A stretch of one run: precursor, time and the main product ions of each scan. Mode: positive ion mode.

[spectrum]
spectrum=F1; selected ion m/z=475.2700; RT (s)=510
No.|Product m/z|Abund
1|457.241|100
2|416.292|82
3|458.235|68
4|466.807|44
5|376.349|44
6|431.282|21
7|419.215|21
8|440.314|21
9|415.095|18
10|303.249|18
11|431.972|17
12|355.159|16
13|417.157|16
14|412.372|15
15|429.195|13
16|236.943|10
17|338.939|10
18|374.261|9

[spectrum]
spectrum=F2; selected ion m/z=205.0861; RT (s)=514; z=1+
No.|Product m/z|Abund
1|164.052|100
2|149.084|72
3|146.840|28
4|162.078|8
5|133.944|8
6|169.176|7
7|163.190|6
8|143.832|5
9|118.027|3
10|166.893|3
11|131.116|2

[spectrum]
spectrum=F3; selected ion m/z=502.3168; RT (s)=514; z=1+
No.|Product m/z|Abund
1|119.086|100
2|135.081|26
3|183.100|8
4|129.054|7
5|111.044|6
6|209.117|6
7|101.060|5
8|106.924|5
9|300.319|4
10|237.144|3
11|217.064|3
12|168.996|3
13|193.144|3

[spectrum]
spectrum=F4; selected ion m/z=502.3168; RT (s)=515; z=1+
No.|Product m/z|Abund
1|415.276|100
2|485.435|53
3|484.275|15
4|467.391|11
5|439.449|8
6|281.154|8
7|442.332|7
8|295.169|6
9|493.746|6
10|494.423|6
11|443.301|4
12|444.416|4
13|119.133|4
14|421.510|4
15|459.118|3
16|416.020|3
17|457.336|3
18|302.266|3

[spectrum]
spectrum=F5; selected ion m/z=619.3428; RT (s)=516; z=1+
No.|Product m/z|Abund
1|574.443|100
2|602.382|45
3|610.421|34
4|601.456|32
5|559.179|25
6|557.283|24
7|561.378|22
8|575.500|20
9|519.265|12
10|576.593|11
11|306.986|11
12|503.074|10
13|581.767|9
14|330.656|8
15|521.347|8
16|573.345|8
17|537.304|8
18|325.353|8

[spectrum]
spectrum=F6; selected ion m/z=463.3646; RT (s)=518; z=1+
No.|Product m/z|Abund
1|376.266|100
2|418.251|54
3|446.159|31
4|445.287|22
5|417.361|15
6|463.365|14
7|403.265|6
8|400.303|3
9|427.430|3
10|405.217|2
11|298.193|2
12|428.301|2
13|419.142|2
14|404.213|2
15|454.475|2
16|276.932|1
17|343.230|1
18|236.050|1

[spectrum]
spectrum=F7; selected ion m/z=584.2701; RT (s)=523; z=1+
No.|Product m/z|Abund
1|101.060|100
2|170.165|81
3|301.164|64
4|584.272|36
5|115.075|33
6|287.149|18
7|483.220|10
8|484.223|9
9|283.116|6
10|183.101|6
11|523.256|5
12|111.044|5
13|187.097|5
14|469.205|5
15|323.149|4
16|524.258|4
17|169.086|3
18|153.138|3

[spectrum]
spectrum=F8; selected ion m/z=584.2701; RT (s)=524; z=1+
No.|Product m/z|Abund
1|170.221|100
2|301.224|94
3|567.485|76
4|507.344|59
5|566.448|47
6|321.235|23
7|523.772|12
8|287.302|9
9|549.338|9
10|521.378|8
11|525.305|8
12|575.756|6
13|508.410|6
14|483.404|5
15|499.090|5
16|540.581|4
17|542.606|4
18|539.730|4

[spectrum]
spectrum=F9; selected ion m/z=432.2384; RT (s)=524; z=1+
No.|Product m/z|Abund
1|98.984|100
2|133.086|34
3|210.950|11
4|177.111|8
5|208.953|7
6|414.080|7
7|174.199|6
8|311.790|6
9|183.882|6
10|172.909|5

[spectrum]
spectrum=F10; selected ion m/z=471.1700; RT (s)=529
No.|Product m/z|Abund
1|149.023|100
2|471.165|51
3|193.049|36
4|217.086|35
5|403.102|31
6|341.066|18
7|261.112|11
8|385.092|7
9|199.075|7
10|427.139|4
11|359.076|3
12|435.179|2
13|297.040|2
14|237.076|2
15|255.086|2

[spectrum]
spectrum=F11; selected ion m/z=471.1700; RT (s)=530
No.|Product m/z|Abund
1|385.142|100
2|193.082|15
3|199.138|7
4|386.170|6
5|403.133|5
6|435.278|4
7|149.033|4
8|261.153|4
9|427.194|3
10|453.280|2
11|341.204|2
12|217.175|1
13|237.127|1

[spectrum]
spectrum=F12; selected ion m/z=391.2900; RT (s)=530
No.|Product m/z|Abund
1|149.023|100
2|167.034|11
3|253.778|1
4|298.167|1
5|221.061|1
6|223.988|1
7|196.891|1

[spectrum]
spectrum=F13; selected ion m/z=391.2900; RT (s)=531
No.|Product m/z|Abund
1|279.127|100
2|148.991|87
3|113.110|37
4|261.153|24
5|167.037|19
6|373.328|14
7|374.365|7
8|331.261|3
9|332.333|2
10|345.381|2
11|309.272|1
12|383.073|1
13|265.204|1
14|289.268|1
15|291.156|1
16|307.241|1
17|251.196|1

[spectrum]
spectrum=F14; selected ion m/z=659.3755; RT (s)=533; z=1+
No.|Product m/z|Abund
1|599.221|100
2|642.346|95
3|641.256|85
4|287.209|69
5|601.425|53
6|606.655|42
7|561.073|30
8|566.456|29
9|615.226|28
10|443.250|27
11|650.924|27
12|473.362|22
13|372.332|21
14|449.017|19
15|421.350|17
16|491.504|16
17|477.498|15
18|459.342|15

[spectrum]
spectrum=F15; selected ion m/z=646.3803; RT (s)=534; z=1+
No.|Product m/z|Abund
1|601.397|100
2|529.360|20
3|401.292|12
4|201.095|5
5|583.454|5
6|602.049|4
7|329.215|3
8|511.350|1

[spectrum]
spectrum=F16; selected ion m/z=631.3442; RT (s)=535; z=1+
No.|Product m/z|Abund
1|614.465|100
2|613.164|92
3|622.326|45
4|573.489|38
5|619.830|37
6|596.537|34
7|557.590|26
8|311.238|20
9|343.215|19
10|623.545|19
11|347.238|19
12|587.230|18
13|392.440|17
14|571.303|17
15|595.403|17
16|588.133|15
17|501.397|15
18|569.010|15

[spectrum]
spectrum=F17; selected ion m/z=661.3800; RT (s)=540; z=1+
No.|Product m/z|Abund
1|643.510|100
2|602.559|64
3|644.587|61
4|603.715|32
5|601.378|29
6|520.609|24
7|563.275|21
8|626.598|18
9|363.383|16
10|365.379|16
11|561.281|15
12|560.365|14
13|617.151|14
14|585.620|14
15|612.001|13
16|625.498|13
17|285.075|12
18|618.573|12

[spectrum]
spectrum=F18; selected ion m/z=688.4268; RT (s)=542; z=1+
No.|Product m/z|Abund
1|601.440|100
2|625.384|44
3|670.276|41
4|432.332|37
5|431.212|35
6|433.136|28
7|671.795|24
8|653.454|17
9|626.330|16
10|671.148|13
11|529.434|12
12|629.273|11
13|341.159|10
14|358.174|9
15|590.885|8
16|355.301|6
17|357.264|6
18|643.820|6

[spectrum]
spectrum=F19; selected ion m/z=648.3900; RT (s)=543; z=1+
No.|Product m/z|Abund
1|603.440|100
2|602.537|17
3|531.354|15
4|530.432|7
5|403.274|6
6|402.283|5
7|613.429|5
8|585.458|4
9|201.212|3
10|401.366|3
11|202.146|2
12|601.598|2
13|513.375|2
14|203.114|1
15|631.585|1
16|529.409|1
17|330.334|1

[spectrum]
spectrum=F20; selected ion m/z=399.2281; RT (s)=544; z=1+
No.|Product m/z|Abund
1|111.044|100
2|129.055|80
3|101.060|55
4|381.315|35
5|119.086|23
6|199.073|19
7|318.845|16
8|147.065|12
9|255.196|12
10|251.175|11
11|173.097|11
12|120.088|9
13|247.244|9
14|147.982|8
15|92.020|8
16|95.084|8
17|221.120|8
18|192.014|7

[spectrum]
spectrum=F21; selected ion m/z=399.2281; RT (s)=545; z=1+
No.|Product m/z|Abund
1|255.177|100
2|381.335|46
3|363.172|23
4|273.167|20
5|128.988|16
6|299.198|16
7|382.290|7
8|339.230|7
9|355.268|4
10|364.204|4
11|354.290|3
12|358.840|3
13|247.244|3
14|111.090|3
15|199.195|3
16|251.144|2
17|341.154|2
18|213.149|2

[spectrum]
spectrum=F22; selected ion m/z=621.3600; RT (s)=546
No.|Product m/z|Abund
1|201.112|100
2|202.115|87
3|203.117|51
4|404.226|44
5|129.055|38
6|403.223|36
7|111.044|35
8|604.331|29
9|183.101|29
10|402.220|28
11|184.105|22
12|331.165|19
13|204.120|18
14|130.058|17
15|330.163|16
16|256.162|15
17|332.168|14
18|112.047|13

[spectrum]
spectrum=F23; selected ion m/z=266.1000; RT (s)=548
No.|Product m/z|Abund
1|249.251|100
2|252.291|61
3|206.233|57
4|238.202|26
5|208.239|23
6|210.007|20
7|207.220|17
8|181.137|12
9|168.048|11
10|209.233|9
11|237.291|8
12|172.203|8
13|223.223|8
14|222.119|7
15|147.148|7
16|144.147|6
17|164.113|6
18|170.211|6

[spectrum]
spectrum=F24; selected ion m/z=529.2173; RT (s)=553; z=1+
No.|Product m/z|Abund
1|401.266|100
2|511.309|42
3|329.163|23
4|201.082|18
5|521.013|7
6|512.196|7
7|311.220|7
8|383.228|4
9|419.315|4
10|381.429|3
11|469.381|3
12|467.309|2
13|183.084|2
14|347.228|2
15|483.000|1
16|129.028|1
17|471.521|1
18|399.837|1

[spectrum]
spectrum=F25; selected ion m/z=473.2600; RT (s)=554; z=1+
No.|Product m/z|Abund
1|149.023|100
2|387.097|65
3|150.027|61
4|343.071|42
5|193.050|36
6|287.149|35
7|101.060|32
8|218.088|26
9|151.029|25
10|194.053|24
11|217.087|22
12|386.094|22
13|342.065|22
14|169.086|15
15|219.092|14
16|227.127|13
17|429.147|12
18|261.112|11

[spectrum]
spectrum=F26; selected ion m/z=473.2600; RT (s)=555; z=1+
No.|Product m/z|Abund
1|387.243|100
2|455.275|64
3|456.190|64
4|386.222|49
5|287.220|28
6|385.346|23
7|417.333|23
8|415.296|21
9|413.254|21
10|388.406|19
11|437.207|18
12|401.271|14
13|389.115|13
14|457.256|13
15|359.130|11
16|427.360|11
17|331.202|10
18|443.355|9

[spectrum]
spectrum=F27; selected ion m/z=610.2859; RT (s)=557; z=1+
No.|Product m/z|Abund
1|355.070|100
2|187.096|86
3|610.285|55
4|285.010|37
5|241.143|37
6|221.084|33
7|373.186|28
8|149.045|21
9|387.201|20
10|299.062|20
11|245.138|18
12|281.051|15
13|239.095|15
14|445.243|15
15|111.044|14
16|149.023|12
17|201.112|12
18|400.984|12

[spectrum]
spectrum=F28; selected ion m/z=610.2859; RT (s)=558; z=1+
No.|Product m/z|Abund
1|593.393|100
2|355.143|45
3|592.664|6
4|577.249|2
5|445.322|2
6|221.073|2
7|371.210|2
8|281.082|2
9|356.140|1
10|267.005|1

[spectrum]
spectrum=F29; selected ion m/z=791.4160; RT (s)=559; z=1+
No.|Product m/z|Abund
1|606.678|100
2|791.422|51
3|773.504|24
4|746.510|20
5|605.699|13
6|609.534|12
7|731.459|11
8|697.334|10
9|774.510|9
10|698.229|7
11|747.500|7
12|783.049|7
13|447.396|5
14|584.805|4
15|749.487|4
16|748.255|4
17|728.061|4
18|758.969|3

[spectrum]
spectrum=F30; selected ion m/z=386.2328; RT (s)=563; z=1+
No.|Product m/z|Abund
1|368.401|100
2|369.378|29
3|341.320|22
4|350.331|20
5|323.131|17
6|351.324|9
7|342.254|8
8|252.208|8
9|367.436|6
10|325.764|5
11|281.257|4
12|312.344|3
13|328.258|3
14|256.182|3
15|326.680|3
16|150.081|3
17|286.126|2
18|300.832|2

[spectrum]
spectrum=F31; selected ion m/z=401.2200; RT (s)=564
No.|Product m/z|Abund
1|329.167|100
2|201.102|79
3|383.265|40
4|311.178|23
5|365.348|11
6|129.095|7
7|255.251|6
8|384.220|5
9|257.224|4
10|183.131|4
11|363.337|3
12|273.024|3
13|341.098|2
14|111.063|2
15|147.127|2
16|325.195|2
17|201.964|2
18|385.119|2

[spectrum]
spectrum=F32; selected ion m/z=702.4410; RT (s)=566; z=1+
No.|Product m/z|Abund
1|685.379|100
2|684.457|43
3|617.310|35
4|666.274|33
5|643.102|33
6|659.626|32
7|657.675|28
8|658.747|27
9|667.450|27
10|601.900|16
11|644.969|16
12|569.031|14
13|457.167|12
14|639.581|12
15|307.037|12
16|621.240|12
17|589.525|12
18|278.296|11

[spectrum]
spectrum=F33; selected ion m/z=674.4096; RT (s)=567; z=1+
No.|Product m/z|Abund
1|657.544|100
2|656.570|19
3|601.351|14
4|639.732|8
5|614.213|8
6|233.147|7
7|465.541|5
8|291.101|4
9|615.238|3
10|611.391|3
11|575.116|3
12|577.166|3
13|612.753|3
14|199.168|3
15|551.296|3
16|599.477|3
17|508.074|3
18|530.309|3

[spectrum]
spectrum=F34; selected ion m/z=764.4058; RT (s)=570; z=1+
No.|Product m/z|Abund
1|687.497|100
2|487.347|79
3|501.376|75
4|301.199|55
5|747.476|51
6|315.236|16
7|629.427|11
8|287.198|8
9|615.427|4
10|746.094|3
11|701.450|2
12|515.439|2
13|720.390|2
14|748.435|2
15|729.490|2
16|500.725|2
17|387.271|2
18|302.135|1

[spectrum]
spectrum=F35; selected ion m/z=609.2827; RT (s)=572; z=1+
No.|Product m/z|Abund
1|355.130|100
2|592.510|13
3|591.612|13
4|577.198|9
5|590.937|6
6|221.164|5
7|551.365|5
8|593.465|5

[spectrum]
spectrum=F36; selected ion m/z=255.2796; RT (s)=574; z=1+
No.|Product m/z|Abund
1|237.217|100
2|195.207|13
3|238.174|13
4|183.115|11
5|209.263|10
6|199.229|7
7|213.177|7
8|141.135|4
9|223.278|4
10|171.170|4
11|196.149|3
12|167.192|3
13|239.118|2
14|228.265|2
15|143.096|2
16|165.112|2
17|111.107|2
18|197.149|2

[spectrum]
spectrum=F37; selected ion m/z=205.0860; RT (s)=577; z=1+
No.|Product m/z|Abund
1|164.056|100
2|187.192|90
3|145.040|68
4|149.159|60
5|163.131|32
6|161.159|18
7|188.160|14
8|121.098|13
9|159.885|12
10|135.139|10
11|111.127|6
12|149.860|4
13|146.894|3
14|145.980|1

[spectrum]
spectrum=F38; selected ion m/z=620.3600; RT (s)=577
No.|Product m/z|Abund
1|201.112|100
2|202.115|64
3|403.223|41
4|129.055|37
5|203.117|32
6|111.044|31
7|183.101|29
8|402.220|26
9|603.328|19
10|184.105|18
11|330.163|15
12|255.159|15
13|401.218|14
14|331.165|14
15|130.058|12
16|256.162|11
17|329.159|10
18|112.047|10

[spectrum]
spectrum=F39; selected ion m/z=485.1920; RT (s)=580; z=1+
No.|Product m/z|Abund
1|425.130|100
2|467.218|92
3|468.407|41
4|427.373|35
5|477.022|32
6|426.112|20
7|449.406|19
8|400.258|15
9|401.171|14
10|443.925|13
11|450.407|13
12|367.382|11
13|239.243|11
14|439.434|11
15|424.187|9
16|422.781|9
17|441.336|8
18|421.495|8

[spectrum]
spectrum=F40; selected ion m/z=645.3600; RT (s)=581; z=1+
No.|Product m/z|Abund
1|627.795|100
2|585.211|33
3|601.773|32
4|547.481|28
5|357.184|19
6|628.616|17
7|477.262|17
8|496.904|15
9|586.578|14
10|639.364|14
11|573.564|13
12|587.418|11
13|551.423|11
14|327.171|11
15|375.234|10
16|379.966|10
17|609.218|10
18|510.362|10

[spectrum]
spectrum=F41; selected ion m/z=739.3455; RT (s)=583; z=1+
No.|Product m/z|Abund
1|721.328|100
2|681.428|53
3|625.352|51
4|703.466|35
5|676.809|32
6|727.882|29
7|641.331|27
8|722.588|25
9|730.608|23
10|707.625|21
11|605.678|21
12|399.323|20
13|577.517|20
14|451.308|20
15|375.389|19
16|571.886|18
17|593.397|16
18|580.811|16

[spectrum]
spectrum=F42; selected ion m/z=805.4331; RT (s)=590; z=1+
No.|Product m/z|Abund
1|805.430|100
2|787.668|30
3|517.294|25
4|761.635|20
5|788.382|17
6|539.292|16
7|745.402|15
8|577.423|13
9|716.632|12
10|637.721|11
11|535.266|11
12|638.370|10
13|633.321|10
14|718.695|9
15|661.547|9
16|713.435|9
17|519.530|9
18|653.962|8

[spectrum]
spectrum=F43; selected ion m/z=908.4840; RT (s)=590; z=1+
No.|Product m/z|Abund
1|187.096|100
2|101.060|60
3|241.143|59
4|301.164|50
5|115.075|40
6|183.101|31
7|245.138|31
8|111.044|30
9|259.154|30
10|201.112|26
11|387.201|24
12|373.186|23
13|287.149|21
14|129.055|20
15|255.159|18
16|169.086|18
17|427.233|9
18|487.253|8

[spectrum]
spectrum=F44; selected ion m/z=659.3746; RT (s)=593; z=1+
No.|Product m/z|Abund
1|616.210|100
2|371.273|91
3|599.174|90
4|642.616|80
5|650.903|76
6|641.413|58
7|601.425|48
8|311.292|43
9|323.759|32
10|442.333|32
11|561.459|31
12|296.135|31
13|624.703|29
14|467.410|29
15|287.217|29
16|559.458|26
17|639.376|25
18|393.361|24

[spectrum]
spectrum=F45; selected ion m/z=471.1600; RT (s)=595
No.|Product m/z|Abund
1|385.199|100
2|193.094|22
3|427.219|9
4|199.099|8
5|386.188|7
6|453.384|7
7|403.160|6
8|261.165|5
9|435.251|4
10|454.403|2
11|217.156|2
12|193.921|2
13|411.263|1
14|413.327|1

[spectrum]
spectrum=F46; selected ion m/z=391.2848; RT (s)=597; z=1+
No.|Product m/z|Abund
1|149.061|100
2|279.179|100
3|113.127|46
4|374.318|30
5|261.120|26
6|167.023|18
7|71.103|18
8|373.352|15
9|289.231|7
10|308.292|5
11|331.294|3
12|307.255|2
13|280.041|2
14|346.270|2
15|259.812|2
16|350.281|2
17|275.128|1
18|329.007|1

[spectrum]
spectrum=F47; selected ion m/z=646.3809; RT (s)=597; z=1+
No.|Product m/z|Abund
1|201.112|100
2|202.115|58
3|129.054|56
4|133.086|43
5|183.101|36
6|357.147|33
7|419.113|32
8|111.044|22
9|311.126|21
10|359.141|19
11|402.217|18
12|184.102|17
13|363.088|17
14|352.000|14
15|403.101|14
16|401.213|14
17|563.756|13
18|378.383|13

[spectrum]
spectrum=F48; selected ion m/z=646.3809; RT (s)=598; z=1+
No.|Product m/z|Abund
1|602.456|100
2|530.371|21
3|630.554|16
4|601.502|13
5|402.387|7
6|584.512|5
7|201.162|5
8|629.528|4
9|401.379|3
10|587.441|3
11|529.335|3
12|603.575|3
13|583.681|2
14|330.253|2
15|589.352|2
16|512.430|2
17|591.491|2
18|547.572|2

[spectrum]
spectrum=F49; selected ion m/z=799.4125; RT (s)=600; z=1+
No.|Product m/z|Abund
1|741.497|100
2|488.414|28
3|755.323|18
4|781.373|15
5|781.981|13
6|790.652|12
7|739.283|12
8|755.973|11
9|651.283|11
10|655.333|10
11|782.716|10
12|761.523|9
13|590.802|7
14|644.482|7
15|614.469|7
16|670.118|7
17|726.985|6
18|307.269|6

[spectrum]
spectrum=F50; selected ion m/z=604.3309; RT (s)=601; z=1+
No.|Product m/z|Abund
1|201.112|100
2|187.096|90
3|135.081|88
4|388.205|53
5|202.115|51
6|241.143|41
7|188.100|39
8|183.102|34
9|588.310|34
10|242.147|34
11|136.084|29
12|209.117|29
13|387.202|28
14|111.044|24
15|129.055|23
16|255.159|23
17|256.163|19
18|184.105|15

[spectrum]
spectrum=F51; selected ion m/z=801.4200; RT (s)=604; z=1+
No.|Product m/z|Abund
1|783.410|100
2|784.663|66
3|743.579|56
4|765.439|38
5|501.486|35
6|756.020|31
7|200.190|28
8|761.386|26
9|668.877|24
10|741.539|23
11|665.778|22
12|716.089|21
13|671.683|21
14|744.806|20
15|409.469|19
16|792.080|18
17|371.209|18
18|758.717|17

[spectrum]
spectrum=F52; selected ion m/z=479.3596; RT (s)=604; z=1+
No.|Product m/z|Abund
1|308.197|100
2|392.254|100
3|374.243|51
4|203.124|5
5|410.432|4
6|327.788|4
7|121.873|4
8|149.093|4
9|277.983|4
10|106.948|4
11|283.930|4

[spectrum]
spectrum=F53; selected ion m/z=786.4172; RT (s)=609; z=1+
No.|Product m/z|Abund
1|201.112|100
2|323.139|83
3|129.055|44
4|111.044|37
5|183.101|26
6|132.044|18
7|101.060|17
8|401.218|17
9|269.092|16
10|255.159|14
11|147.065|13
12|329.160|11
13|451.187|10
14|341.150|10
15|541.253|9
16|535.244|8
17|741.358|6
18|335.139|6

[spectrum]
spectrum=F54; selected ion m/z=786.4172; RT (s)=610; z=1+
No.|Product m/z|Abund
1|741.431|100
2|651.346|17
3|669.384|14
4|742.076|5
5|697.428|5
6|723.426|4
7|541.265|4
8|401.261|2
9|786.428|1
10|451.292|1
11|419.276|1

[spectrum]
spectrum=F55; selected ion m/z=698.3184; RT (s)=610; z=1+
No.|Product m/z|Abund
1|323.139|100
2|132.045|85
3|150.055|80
4|341.150|59
5|269.092|55
6|287.103|27
7|413.207|24
8|243.113|17
9|249.066|15
10|106.065|14
11|297.160|14
12|305.113|9
13|681.294|8
14|472.186|5
15|225.103|5
16|192.102|4
17|356.139|4
18|138.055|3

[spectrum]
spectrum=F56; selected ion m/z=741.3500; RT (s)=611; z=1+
No.|Product m/z|Abund
1|111.044|100
2|323.139|73
3|129.054|69
4|201.112|59
5|132.044|56
6|101.060|38
7|150.055|36
8|183.101|29
9|269.092|9
10|147.065|9
11|341.149|8
12|436.115|8
13|106.065|8
14|508.138|7
15|395.196|6
16|225.102|5
17|204.102|4
18|255.158|3

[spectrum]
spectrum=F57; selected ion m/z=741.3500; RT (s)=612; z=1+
No.|Product m/z|Abund
1|651.372|100
2|669.401|77
3|723.404|36
4|697.402|29
5|541.302|25
6|706.359|15
7|401.199|15
8|643.354|14
9|451.243|13
10|705.390|11
11|201.136|8
12|681.293|8
13|523.324|7
14|607.408|6
15|341.229|6
16|625.473|5
17|419.253|5
18|724.445|4

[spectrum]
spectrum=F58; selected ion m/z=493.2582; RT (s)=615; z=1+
No.|Product m/z|Abund
1|102.128|100
2|135.081|52
3|209.117|21
4|325.180|10
5|173.096|7
6|107.049|2
7|493.261|2
8|191.107|2

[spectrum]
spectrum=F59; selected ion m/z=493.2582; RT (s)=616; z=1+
No.|Product m/z|Abund
1|325.254|100
2|209.170|75
3|135.073|70
4|392.373|55
5|327.280|32
6|475.218|20
7|207.159|16
8|159.051|13
9|457.345|11
10|484.719|8
11|433.191|8
12|476.305|7
13|435.364|7
14|191.124|6
15|285.264|6
16|107.115|6
17|173.119|6
18|357.233|5

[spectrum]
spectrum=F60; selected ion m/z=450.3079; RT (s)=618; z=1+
No.|Product m/z|Abund
1|392.349|100
2|432.292|33
3|433.202|25
4|415.361|17
5|409.309|15
6|390.366|11
7|408.483|9
8|438.777|8
9|387.204|7
10|407.437|6
11|414.362|6
12|373.441|5
13|418.418|5
14|365.245|4
15|191.135|4
16|434.125|3
17|283.194|3
18|369.130|3

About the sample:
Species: Mus musculus; MERS coronavirus
Instrument: LTQ Orbitrap Velos
Study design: Lipidomics of lungs from hDPP4 transgenic mice infected with mouse-adapted icMERS-CoV at two doses, compared with mock-infected controls, sampled on days 2, 4 and 7. The study is part of a multi-omics compendium of host responses to viral infection.
Material: lung
Dose: 5x10^4 pfu
Method: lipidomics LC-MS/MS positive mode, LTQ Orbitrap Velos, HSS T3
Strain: C57BL/6J-hDPP4
Time: day 7
Treatment: icMERS-CoV MA1 infection, 5x10^4 pfu
Dataset: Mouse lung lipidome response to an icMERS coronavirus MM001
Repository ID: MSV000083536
